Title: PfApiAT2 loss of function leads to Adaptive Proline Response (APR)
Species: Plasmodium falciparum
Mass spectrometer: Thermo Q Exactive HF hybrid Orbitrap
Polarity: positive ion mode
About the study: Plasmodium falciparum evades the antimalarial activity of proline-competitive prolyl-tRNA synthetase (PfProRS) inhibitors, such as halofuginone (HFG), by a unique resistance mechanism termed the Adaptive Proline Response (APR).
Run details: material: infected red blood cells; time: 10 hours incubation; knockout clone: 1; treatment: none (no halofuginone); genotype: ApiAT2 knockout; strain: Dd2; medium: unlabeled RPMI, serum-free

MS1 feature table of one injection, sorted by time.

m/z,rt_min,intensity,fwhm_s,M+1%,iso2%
90.977,8.20,6.8e5,3,-,-
104.107,8.20,5.5e5,9,-,-
80.948,8.20,3.6e5,3,-,-
187.071,8.20,3.5e5,4,-,-
205.082,8.20,1.8e6,5,10,-
207.014,8.20,1.2e6,6,-,-
116.066,8.21,2.7e6,2,-,-
222.988,8.21,4.5e5,5,-,-
127.050,8.21,2.9e5,3,-,-
227.063,8.22,5.4e5,5,-,-
71.069,8.24,2.7e6,1,-,-
178.008,8.24,5.7e5,5,-,-
450.098,8.24,4.7e5,4,-,-
156.042,8.24,2.9e5,4,-,-
139.055,8.24,7.1e5,4,-,-
275.097,8.24,5.4e5,4,-,-
219.133,8.24,2.9e5,3,-,-
258.011,8.25,5.1e5,4,-,-
365.066,8.25,5.0e5,4,-,-
287.063,8.25,3.1e5,3,-,-
412.142,8.25,7.2e5,3,-,-
271.089,8.25,7.0e5,4,-,-
571.169,8.25,4.2e5,3,-,-
417.037,8.25,2.9e5,3,-,-
159.076,8.25,2.8e5,5,-,-
249.108,8.25,2.7e6,4,13,-
154.026,8.25,2.0e6,4,8,12
313.053,8.25,1.5e6,3,-,-
142.948,8.25,1.4e6,6,-,-
315.053,8.25,5.0e5,3,-,-
465.129,8.25,4.2e5,2,-,-
158.922,8.25,4.0e5,5,-,-
434.124,8.26,2.2e6,3,22,-
191.982,8.26,8.6e5,4,-,-
328.085,8.26,8.0e5,3,-,-
354.168,8.26,4.6e5,7,-,-
279.993,8.26,4.1e5,3,-,-
293.071,8.26,3.8e5,3,-,-
120.066,8.26,2.8e5,5,-,-
337.035,8.26,2.7e5,3,-,-
344.058,8.26,2.6e5,2,-,-
90.977,8.26,7.6e5,1,-,-
164.930,8.26,7.6e5,3,-,-
236.071,8.26,5.8e5,4,-,-
355.037,8.26,4.0e5,2,-,-
446.080,8.26,3.2e5,3,-,-
420.114,8.26,3.0e5,2,-,-
583.125,8.27,4.3e5,2,-,-
180.904,8.27,3.7e5,4,-,-
239.100,8.27,3.3e5,6,-,-
381.040,8.27,3.2e5,4,-,-
423.084,8.27,2.7e5,4,-,-
227.102,8.27,5.0e5,3,-,-
163.071,8.27,3.9e5,3,-,-
225.120,8.27,3.0e5,3,-,-
309.035,8.27,2.9e5,4,-,-
241.095,8.27,2.9e5,3,-,-
407.110,8.27,2.6e5,5,-,-
203.139,8.28,2.2e6,4,12,-
354.096,8.28,3.6e5,3,-,-
384.090,8.28,2.7e5,3,-,-
385.128,8.29,1.5e6,5,16,-
368.116,8.29,9.3e5,3,-,-
505.161,8.29,4.0e5,3,-,-
186.212,8.30,3.5e5,4,-,-
576.197,8.30,2.6e5,2,-,-
231.071,8.30,2.9e6,5,-,-
123.081,8.30,4.0e5,7,-,-
403.181,8.30,3.0e5,3,-,-
134.117,8.30,2.5e5,8,-,-
90.977,8.31,8.4e5,4,-,-
277.061,8.31,6.1e5,3,-,-
285.334,8.31,3.3e5,13,-,-
186.229,8.31,3.3e5,7,-,-
242.925,8.31,2.8e5,3,-,-
261.087,8.31,2.1e6,4,6,-
125.090,8.31,2.1e6,3,-,-
283.069,8.31,9.8e5,2,-,-
216.922,8.31,3.7e5,3,-,-
83.060,8.31,3.5e5,3,-,-
158.964,8.31,3.2e5,2,-,-
247.153,8.32,1.0e6,7,-,-
247.045,8.32,8.6e5,5,14,-
247.156,8.32,8.3e5,5,-,-
234.108,8.32,4.9e5,3,-,-
72.081,8.32,3.4e5,16,-,-
214.081,8.32,3.2e5,6,-,-
263.019,8.32,2.8e5,4,-,-
225.063,8.32,2.6e6,4,11,9
439.153,8.32,1.5e6,3,21,-
247.177,8.32,1.2e6,8,-,-
188.105,8.32,9.1e5,3,-,-
455.127,8.32,7.9e5,3,28,-
417.171,8.32,5.9e5,3,-,-
165.113,8.32,5.2e5,8,-,-
647.235,8.32,3.3e5,3,32,-
186.112,8.33,1.0e6,4,-,-
210.093,8.34,8.2e5,3,-,-
226.951,8.34,7.7e5,2,-,-
189.112,8.34,6.9e5,4,-,-
